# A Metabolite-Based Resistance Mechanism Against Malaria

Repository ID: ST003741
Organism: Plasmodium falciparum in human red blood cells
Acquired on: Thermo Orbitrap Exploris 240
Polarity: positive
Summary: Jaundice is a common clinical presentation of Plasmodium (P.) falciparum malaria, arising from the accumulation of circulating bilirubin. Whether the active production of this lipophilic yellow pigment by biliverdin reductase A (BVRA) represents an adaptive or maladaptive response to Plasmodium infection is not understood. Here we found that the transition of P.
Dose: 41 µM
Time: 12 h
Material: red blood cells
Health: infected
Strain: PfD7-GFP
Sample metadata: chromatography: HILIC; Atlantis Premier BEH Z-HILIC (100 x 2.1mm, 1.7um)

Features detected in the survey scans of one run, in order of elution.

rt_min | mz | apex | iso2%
16.88 | 887.9380 | 2.4e5 | -
16.88 | 890.2929 | 2.1e5 | -
16.88 | 892.8776 | 2.0e5 | -
16.88 | 886.4661 | 1.5e5 | -
16.89 | 798.6844 | 2.7e5 | -
16.89 | 795.4202 | 2.4e5 | -
16.89 | 896.4070 | 2.1e5 | -
16.89 | 896.8207 | 1.8e5 | -
16.89 | 895.5821 | 1.8e5 | -
16.89 | 688.5019 | 1.7e5 | -
16.89 | 762.4489 | 1.1e5 | -
16.91 | 759.2008 | 4.3e5 | -
16.91 | 841.9434 | 3.9e5 | -
16.91 | 844.8298 | 3.5e5 | -
16.91 | 887.9963 | 3.2e5 | -
16.91 | 798.8921 | 2.7e5 | -
16.91 | 887.1731 | 2.6e5 | -
16.91 | 838.5531 | 2.1e5 | -
16.91 | 793.3657 | 1.8e5 | -
16.91 | 759.7510 | 1.7e5 | -
16.91 | 798.7885 | 1.6e5 | -
16.91 | 755.1991 | 1.6e5 | -
16.92 | 794.6829 | 3.1e5 | -
16.92 | 760.2971 | 2.8e5 | -
16.92 | 839.6653 | 2.7e5 | -
16.92 | 840.8881 | 2.7e5 | -
16.92 | 893.8789 | 2.4e5 | -
16.92 | 896.4668 | 2.1e5 | -
16.92 | 800.9455 | 1.9e5 | -
16.92 | 88.5562 | 1.7e5 | -
16.92 | 893.5840 | 1.3e5 | -
16.94 | 798.9991 | 3.2e5 | -
16.94 | 756.5003 | 2.8e5 | -
16.94 | 794.9985 | 2.5e5 | -
16.94 | 847.1082 | 2.3e5 | -
16.94 | 688.4562 | 1.6e5 | -
16.95 | 888.2330 | 3.8e5 | -
16.95 | 894.1727 | 3.6e5 | -
16.95 | 838.0521 | 3.2e5 | -
16.95 | 795.2093 | 2.9e5 | -
16.95 | 756.4002 | 2.6e5 | -
16.95 | 837.7745 | 1.8e5 | -
16.97 | 894.1129 | 3.6e5 | -
16.97 | 846.8849 | 3.1e5 | -
16.97 | 858.4496 | 2.9e5 | -
16.97 | 848.1066 | 2.6e5 | -
16.97 | 896.7594 | 2.1e5 | -
16.97 | 892.8199 | 1.5e5 | -
16.97 | 795.7900 | 1.3e5 | -
16.98 | 844.3292 | 3.5e5 | -
16.98 | 805.6343 | 3.2e5 | -
16.98 | 805.7380 | 3.0e5 | -
16.98 | 794.5781 | 2.9e5 | -
16.98 | 839.8326 | 2.3e5 | -
16.98 | 799.7349 | 2.3e5 | -
16.98 | 837.0527 | 2.3e5 | -
16.98 | 838.3290 | 1.8e5 | -
16.98 | 795.9474 | 1.7e5 | -
17.00 | 892.9978 | 3.3e5 | -
17.00 | 802.1546 | 2.5e5 | -
17.00 | 889.1155 | 2.5e5 | -
17.00 | 845.8853 | 2.2e5 | -
17.00 | 885.7429 | 2.0e5 | -
17.00 | 839.2780 | 1.6e5 | -
17.00 | 93.5006 | 1.6e5 | -
17.00 | 888.7028 | 1.4e5 | -
17.00 | 846.0509 | 1.4e5 | -
17.02 | 844.5509 | 4.6e5 | -
17.02 | 844.4964 | 4.1e5 | -
17.02 | 887.2905 | 3.6e5 | -
17.02 | 799.7886 | 3.6e5 | -
17.02 | 837.2201 | 2.8e5 | -
17.02 | 888.0561 | 2.7e5 | -
17.02 | 893.7020 | 2.7e5 | -
17.02 | 723.2394 | 2.7e5 | -
17.02 | 893.7599 | 2.6e5 | -
17.02 | 891.5280 | 2.6e5 | -
17.02 | 888.8204 | 2.2e5 | -
17.02 | 765.4030 | 2.2e5 | -
17.02 | 846.6067 | 2.1e5 | -
17.02 | 894.6416 | 1.7e5 | -
17.02 | 837.8860 | 1.6e5 | -
17.02 | 188.1277 | 1.3e5 | -
17.03 | 721.3827 | 6.2e5 | -
17.03 | 796.1577 | 6.2e5 | -
17.03 | 721.1442 | 5.0e5 | -
17.03 | 844.2729 | 4.6e5 | -
17.03 | 857.2675 | 3.1e5 | -
17.03 | 839.3319 | 2.6e5 | -
17.03 | 846.9955 | 2.4e5 | -
17.03 | 885.5785 | 2.3e5 | -
17.03 | 895.4050 | 2.2e5 | -
17.03 | 888.4103 | 2.1e5 | -
17.03 | 893.8173 | 2.1e5 | -
17.03 | 794.3138 | 2.1e5 | -
17.03 | 885.6863 | 1.9e5 | -
17.03 | 888.9979 | 1.8e5 | -
17.03 | 792.2606 | 1.6e5 | -
17.05 | 839.4990 | 4.0e5 | -
17.05 | 847.0517 | 3.1e5 | -
17.05 | 813.2149 | 2.5e5 | -
17.05 | 889.5857 | 2.5e5 | -
17.05 | 837.2720 | 2.2e5 | -
17.05 | 805.8448 | 2.1e5 | -
17.05 | 793.2084 | 1.5e5 | -
17.05 | 897.8180 | 1.2e5 | -
17.06 | 723.3347 | 4.2e5 | -
17.06 | 840.1649 | 3.4e5 | -
17.06 | 795.9995 | 3.2e5 | -
17.06 | 721.0486 | 2.7e5 | -
17.06 | 839.7201 | 2.2e5 | -
17.06 | 723.4779 | 2.1e5 | -
17.06 | 88.5621 | 1.9e5 | -
17.06 | 891.3522 | 1.8e5 | -
17.06 | 796.5800 | 1.7e5 | -
17.06 | 895.4644 | 1.4e5 | -
17.06 | 836.2192 | 1.4e5 | -
17.08 | 799.0523 | 4.5e5 | -
17.08 | 838.2750 | 4.4e5 | -
17.08 | 800.2072 | 4.4e5 | -
17.08 | 793.9454 | 2.7e5 | -
17.08 | 758.5501 | 2.7e5 | -
17.08 | 756.5505 | 2.3e5 | -
17.08 | 756.7003 | 2.2e5 | -
17.08 | 88.5796 | 1.5e5 | -
17.08 | 804.4135 | 1.4e5 | -
17.08 | 858.5046 | 1.3e5 | -
17.09 | 795.4729 | 2.7e5 | -
17.09 | 891.5863 | 2.7e5 | -
17.09 | 887.2322 | 2.7e5 | -
17.09 | 802.5239 | 2.1e5 | -
17.09 | 845.8279 | 2.0e5 | -
17.09 | 798.7370 | 1.9e5 | -
17.09 | 895.5233 | 1.3e5 | -
17.09 | 761.5001 | 1.3e5 | -
17.11 | 796.0516 | 4.9e5 | -
17.11 | 844.6073 | 3.8e5 | -
17.11 | 802.3651 | 3.1e5 | -
17.11 | 799.9440 | 3.1e5 | -
17.11 | 758.4002 | 3.0e5 | -
17.11 | 779.7905 | 2.9e5 | -
17.11 | 857.5691 | 2.8e5 | -
17.11 | 837.4979 | 2.6e5 | -
17.11 | 896.6421 | 2.5e5 | -
17.11 | 896.7007 | 2.4e5 | -
17.11 | 795.3671 | 2.4e5 | -
17.11 | 796.6866 | 2.1e5 | -
17.11 | 887.8808 | 1.9e5 | -
17.11 | 779.8812 | 1.6e5 | -
17.11 | 760.4982 | 1.6e5 | -
17.11 | 225.1263 | 1.5e5 | -
17.11 | 88.5504 | 1.5e5 | -
17.11 | 805.3665 | 1.2e5 | -
17.12 | 800.1017 | 4.4e5 | -
17.12 | 893.9942 | 3.9e5 | -
17.12 | 857.6694 | 3.2e5 | -
17.12 | 889.0572 | 2.9e5 | -
17.12 | 756.4502 | 2.9e5 | -
17.12 | 93.4698 | 2.2e5 | -
17.12 | 795.3148 | 2.0e5 | -
17.12 | 93.4945 | 1.9e5 | -
17.12 | 754.3493 | 1.9e5 | -
17.12 | 887.5256 | 1.8e5 | -
17.12 | 857.7690 | 1.7e5 | -
17.12 | 892.7622 | 1.7e5 | -
17.12 | 849.3884 | 1.5e5 | -
17.14 | 893.8773 | 3.0e5 | -
17.14 | 802.4715 | 2.4e5 | -
17.14 | 793.9964 | 2.3e5 | -
17.14 | 892.4687 | 2.2e5 | -
17.14 | 839.1082 | 2.2e5 | -
17.14 | 840.1094 | 1.9e5 | -
17.14 | 838.3867 | 1.9e5 | -
17.14 | 890.2348 | 1.8e5 | -
17.14 | 779.3356 | 1.5e5 | -
17.14 | 794.3656 | 1.3e5 | -
17.14 | 714.8093 | 1.3e5 | -
17.15 | 721.0965 | 3.4e5 | -
17.15 | 839.2210 | 2.7e5 | -
17.15 | 795.4207 | 2.5e5 | -
17.15 | 723.3835 | 2.4e5 | -
17.15 | 756.3497 | 2.2e5 | -
17.15 | 794.2606 | 2.1e5 | -
17.15 | 93.4636 | 1.8e5 | -
17.15 | 886.2328 | 1.7e5 | -
17.15 | 793.8942 | 1.5e5 | -
17.17 | 844.1622 | 4.5e5 | -
17.17 | 846.7175 | 2.8e5 | -
17.17 | 894.7008 | 2.7e5 | -
17.17 | 758.6007 | 2.6e5 | -
17.17 | 756.4003 | 2.6e5 | -
17.17 | 800.4176 | 2.5e5 | -
17.17 | 800.6831 | 2.1e5 | -
17.17 | 798.7879 | 2.1e5 | -
17.17 | 858.2812 | 1.8e5 | -
17.19 | 890.0565 | 3.8e5 | -
17.19 | 888.2912 | 3.7e5 | -
17.19 | 885.5219 | 3.4e5 | -
17.19 | 890.1158 | 3.3e5 | -
17.19 | 758.3007 | 2.7e5 | -
17.19 | 795.6310 | 2.1e5 | -
17.19 | 813.1095 | 2.0e5 | -
17.19 | 88.5679 | 1.9e5 | -
17.19 | 714.6413 | 1.8e5 | -
17.19 | 886.0563 | 1.4e5 | -
17.19 | 93.4574 | 1.4e5 | -
17.20 | 887.2303 | 3.1e5 | -
17.20 | 846.8291 | 2.8e5 | -
17.20 | 796.5259 | 2.7e5 | -
17.20 | 794.1555 | 2.6e5 | -
17.20 | 858.4472 | 2.4e5 | -
17.20 | 721.5259 | 2.4e5 | -
17.20 | 805.6877 | 2.1e5 | -
17.20 | 890.1762 | 2.1e5 | -
17.20 | 88.5738 | 1.9e5 | -
17.20 | 885.7987 | 1.6e5 | -
17.20 | 98.9613 | 1.1e5 | -
17.22 | 844.7739 | 4.1e5 | -
17.22 | 894.4071 | 3.4e5 | -
17.22 | 896.5834 | 3.1e5 | -
17.22 | 887.9403 | 2.8e5 | -
17.22 | 893.4700 | 2.8e5 | -
17.22 | 846.6617 | 2.8e5 | -
17.22 | 190.9790 | 2.1e5 | -
17.22 | 894.5841 | 1.9e5 | -
17.22 | 760.1977 | 1.7e5 | -
17.22 | 88.5855 | 1.4e5 | -
17.22 | 845.2184 | 1.3e5 | -
17.22 | 848.0520 | 1.3e5 | -
17.23 | 800.1544 | 4.7e5 | -
17.23 | 846.9414 | 3.1e5 | -
17.23 | 892.4696 | 3.0e5 | -
17.23 | 837.8850 | 2.9e5 | -
17.23 | 779.6998 | 2.8e5 | -
17.23 | 796.6313 | 2.3e5 | -
17.23 | 858.1703 | 2.2e5 | -
17.23 | 888.7623 | 2.2e5 | -
17.23 | 812.9515 | 1.6e5 | -
17.23 | 889.2329 | 1.3e5 | -
17.23 | 98.9810 | 1.1e5 | -
17.25 | 796.7372 | 5.4e5 | -
17.25 | 839.5537 | 3.4e5 | -
17.25 | 779.6085 | 3.4e5 | -
17.25 | 840.8880 | 3.0e5 | -
17.25 | 794.1033 | 2.4e5 | -
17.25 | 795.5788 | 2.0e5 | -
17.25 | 843.0547 | 2.0e5 | -
17.25 | 896.8198 | 1.7e5 | -
17.25 | 887.8206 | 1.5e5 | -
17.25 | 847.8834 | 1.4e5 | -
17.26 | 842.1104 | 4.5e5 | -
17.26 | 805.4757 | 3.4e5 | -
17.26 | 800.4715 | 3.3e5 | -
17.26 | 888.0539 | 3.2e5 | -
17.26 | 893.9359 | 3.0e5 | -
17.26 | 759.7016 | 2.9e5 | -
17.26 | 755.1500 | 2.3e5 | -
17.26 | 846.5515 | 2.2e5 | -
17.26 | 893.6428 | 2.2e5 | -
17.26 | 857.1678 | 2.2e5 | -
17.26 | 805.8452 | 2.1e5 | -
17.26 | 795.5238 | 1.9e5 | -
17.26 | 795.6839 | 1.9e5 | -
17.26 | 839.2729 | 1.8e5 | -
17.26 | 838.4417 | 1.7e5 | -
17.26 | 779.7910 | 1.6e5 | -
17.26 | 792.4169 | 1.2e5 | -
17.26 | 885.3498 | 1.1e5 | -
17.28 | 794.2083 | 3.5e5 | -
17.28 | 805.5299 | 3.0e5 | -
17.28 | 837.2753 | 2.8e5 | -
17.28 | 888.8802 | 2.8e5 | -
17.28 | 839.6653 | 2.7e5 | -
17.28 | 759.1513 | 2.4e5 | -
17.28 | 896.3475 | 2.3e5 | -
17.28 | 888.4681 | 2.2e5 | -
17.28 | 837.2203 | 2.2e5 | -
17.28 | 897.9330 | 1.8e5 | -
17.28 | 892.8205 | 1.7e5 | -
17.28 | 813.0039 | 1.7e5 | -
17.28 | 803.1514 | 1.6e5 | -
17.28 | 798.6846 | 1.6e5 | -
17.28 | 98.9744 | 1.4e5 | -
17.28 | 688.5925 | 1.2e5 | -
17.29 | 844.4403 | 5.3e5 | -
17.29 | 794.7353 | 4.5e5 | -
17.29 | 896.5247 | 3.5e5 | -
17.29 | 723.2396 | 2.9e5 | -
17.29 | 887.4076 | 2.8e5 | -
17.29 | 64.0156 | 2.8e5 | -
17.29 | 805.4237 | 2.7e5 | -
17.29 | 723.2876 | 2.6e5 | -
17.29 | 841.9981 | 2.5e5 | -
17.29 | 888.9982 | 2.1e5 | -
17.29 | 839.7205 | 2.1e5 | -
17.29 | 896.4672 | 2.1e5 | -
17.29 | 758.4497 | 2.0e5 | -
17.29 | 836.3306 | 1.5e5 | -
17.29 | 74.0599 | 1.3e5 | -
17.29 | 846.4388 | 1.3e5 | -
17.29 | 800.6302 | 1.3e5 | -
17.29 | 98.9679 | 1.3e5 | -
17.29 | 851.4926 | 1.2e5 | -
17.29 | 887.5841 | 1.2e5 | -
17.29 | 151.0963 | 1.1e5 | -
17.29 | 839.8895 | 1.1e5 | -
17.31 | 838.1637 | 4.4e5 | -
17.31 | 858.3929 | 3.4e5 | -
17.31 | 844.2192 | 3.3e5 | -
17.31 | 802.4172 | 3.3e5 | -
17.31 | 799.7855 | 2.7e5 | -
17.31 | 846.3286 | 1.9e5 | -
17.31 | 794.5251 | 1.9e5 | -
17.31 | 850.5599 | 1.8e5 | -
17.31 | 837.0515 | 1.8e5 | -
17.31 | 885.5797 | 1.7e5 | -
17.31 | 758.5000 | 1.7e5 | -
17.31 | 886.2910 | 1.7e5 | -
17.31 | 858.2261 | 1.6e5 | -
17.31 | 886.9992 | 1.5e5 | -
17.31 | 801.2590 | 1.2e5 | -
17.32 | 891.2938 | 3.8e5 | -
17.32 | 886.4677 | 3.2e5 | -
17.32 | 887.3486 | 3.0e5 | -
17.32 | 756.5999 | 2.9e5 | -
17.32 | 797.7898 | 2.8e5 | -
17.32 | 894.5248 | 2.7e5 | -
17.32 | 723.3831 | 2.6e5 | -
17.32 | 799.7369 | 2.2e5 | -
17.32 | 837.4421 | 2.1e5 | -
17.32 | 813.1622 | 1.9e5 | -
17.32 | 838.3314 | 1.7e5 | -
17.32 | 779.3350 | 1.6e5 | -
17.32 | 756.7508 | 1.5e5 | -
17.32 | 192.9759 | 1.3e5 | -
17.34 | 894.0533 | 3.4e5 | -
17.34 | 842.8324 | 3.4e5 | -
17.34 | 799.6847 | 2.8e5 | -
17.34 | 840.7769 | 2.4e5 | -
17.34 | 723.4314 | 1.9e5 | -
17.34 | 887.7619 | 1.8e5 | -
17.34 | 796.5788 | 1.7e5 | -
17.34 | 886.3495 | 1.7e5 | -
17.34 | 890.2936 | 1.6e5 | -
17.34 | 794.3668 | 1.5e5 | -
17.34 | 755.0510 | 1.5e5 | -
17.34 | 839.8330 | 1.3e5 | -
17.34 | 98.9614 | 1.2e5 | -
17.35 | 894.2891 | 4.4e5 | -
17.35 | 844.6625 | 3.9e5 | -
17.35 | 892.3511 | 2.2e5 | -
17.35 | 887.5251 | 2.1e5 | -
17.35 | 846.4949 | 2.1e5 | -
17.35 | 840.8332 | 1.8e5 | -
17.35 | 793.8928 | 1.7e5 | -
17.35 | 835.5543 | 9.1e4 | -
17.37 | 841.7788 | 5.6e5 | -
17.37 | 759.3011 | 5.1e5 | -
17.37 | 893.3529 | 4.1e5 | -
17.37 | 847.1070 | 2.5e5 | -
17.37 | 891.3533 | 2.3e5 | -
17.37 | 802.3117 | 2.2e5 | -
17.37 | 895.5245 | 1.7e5 | -
17.37 | 839.6087 | 1.6e5 | -
17.37 | 836.9977 | 1.5e5 | -
17.37 | 723.1449 | 1.5e5 | -
17.37 | 882.4628 | 1.5e5 | -
17.37 | 837.6054 | 1.2e5 | -
17.37 | 210.1096 | 9.4e4 | -
17.38 | 889.5276 | 2.7e5 | -
17.38 | 841.9442 | 2.6e5 | -
17.38 | 846.6629 | 2.5e5 | -
17.38 | 885.4091 | 2.2e5 | -
17.38 | 893.8760 | 2.2e5 | -
17.38 | 839.2190 | 1.9e5 | -
17.40 | 794.5785 | 2.2e5 | -
17.40 | 846.9411 | 1.5e5 | -
17.40 | 894.6397 | 1.2e5 | -
17.40 | 858.1700 | 1.1e5 | -
17.41 | 794.9977 | 2.4e5 | -
17.41 | 756.6503 | 1.7e5 | -
17.41 | 797.8431 | 1.3e5 | -
17.41 | 90.0911 | 1.1e5 | -
17.41 | 798.4739 | 9.9e4 | -
17.41 | 845.9948 | 9.2e4 | -
17.43 | 838.2747 | 2.3e5 | -
17.43 | 795.9476 | 1.7e5 | -
17.43 | 894.7614 | 8.2e4 | -
17.44 | 890.0577 | 2.5e5 | -
17.44 | 894.5827 | 1.7e5 | -
17.44 | 885.5797 | 1.3e5 | -
17.44 | 802.5227 | 1.2e5 | -
17.46 | 894.3489 | 2.6e5 | -
17.48 | 139.1228 | 2.5e5 | -
17.48 | 758.2022 | 9.2e4 | -
17.48 | 759.9994 | 6.7e4 | -
17.49 | 799.7359 | 7.8e4 | -
17.51 | 88.0755 | 3.3e5 | -
17.51 | 759.9478 | 1.5e5 | -
17.51 | 800.0499 | 1.4e5 | -
